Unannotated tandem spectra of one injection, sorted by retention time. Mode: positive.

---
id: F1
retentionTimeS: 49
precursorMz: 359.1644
peaks:
  136.0749: 100
  265.1187: 12
  119.0478: 12
  137.0778: 11
  175.1197: 11
  158.0923: 11
  245.1240: 8
  129.1006: 8
  247.1063: 5
  262.1512: 5

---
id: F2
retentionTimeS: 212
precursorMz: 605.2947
peaks:
  229.1541: 100
  230.0767: 44
  120.0796: 30
  202.0821: 13
  230.1561: 12
  510.3262: 12
  159.1130: 10
  263.1385: 9
  213.0502: 9
  185.1623: 8

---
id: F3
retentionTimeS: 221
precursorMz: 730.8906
peaks:
  229.1547: 100
  230.1565: 12
  652.3024: 11
  456.2815: 5
  653.3098: 5
  581.2682: 5
  524.2485: 5
  169.1331: 4
  496.2505: 4
  70.0666: 3

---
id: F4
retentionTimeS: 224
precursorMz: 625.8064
peaks:
  623.0309: 100
  622.0275: 52
  624.0344: 18
  246.1243: 12
  540.0056: 12
  541.0095: 11
  283.1755: 8
  129.1027: 7
  477.9890: 6
  274.1194: 6

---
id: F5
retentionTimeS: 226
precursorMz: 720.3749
peaks:
  249.1597: 100
  136.0760: 62
  277.1544: 44
  582.3002: 26
  341.1457: 25
  531.7769: 23
  582.7990: 18
  215.1395: 17
  250.1635: 15
  263.1396: 14

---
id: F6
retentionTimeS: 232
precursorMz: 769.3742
peaks:
  279.1335: 100
  360.1918: 79
  229.1541: 45
  378.2015: 36
  247.1061: 36
  491.2860: 26
  265.1178: 21
  542.3201: 17
  629.3303: 16
  136.0742: 16

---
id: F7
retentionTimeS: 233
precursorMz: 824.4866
peaks:
  596.3386: 100
  369.2131: 68
  597.3525: 46
  483.2594: 44
  229.1538: 38
  256.1286: 37
  341.2182: 35
  568.3500: 27
  824.4834: 20
  342.2235: 14

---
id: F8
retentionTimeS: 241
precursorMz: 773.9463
peaks:
  480.2778: 100
  462.2674: 48
  481.2813: 30
  126.0212: 30
  337.2530: 17
  355.2637: 15
  463.2698: 15
  498.2891: 11
  482.2788: 9
  338.2565: 5

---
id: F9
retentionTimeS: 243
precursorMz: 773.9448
peaks:
  480.2788: 100
  462.2669: 55
  126.0213: 32
  481.2801: 27
  337.2541: 18
  355.2615: 15
  463.2729: 15
  498.2878: 12
  482.2777: 8
  338.2552: 6

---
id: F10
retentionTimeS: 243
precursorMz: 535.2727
peaks:
  148.0034: 100
  502.2611: 26
  126.0206: 16
  480.2737: 11
  337.2513: 11
  520.2681: 10
  484.2466: 9
  462.2658: 9
  413.2665: 8
  355.2639: 8

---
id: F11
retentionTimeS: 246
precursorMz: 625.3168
peaks:
  622.0284: 100
  623.0321: 28
  540.0056: 13
  477.9890: 5
  558.0164: 5
  475.9927: 3
  393.9698: 3
  455.9870: 3
  541.0073: 3

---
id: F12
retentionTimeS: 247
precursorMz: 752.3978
peaks:
  187.1434: 100
  217.1170: 68
  129.1012: 33
  345.2107: 21
  299.1708: 19
  215.1388: 18
  159.0917: 16
  570.2374: 15
  403.1611: 13
  317.1259: 13

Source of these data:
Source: Mus musculus
Instrument: impact
Method: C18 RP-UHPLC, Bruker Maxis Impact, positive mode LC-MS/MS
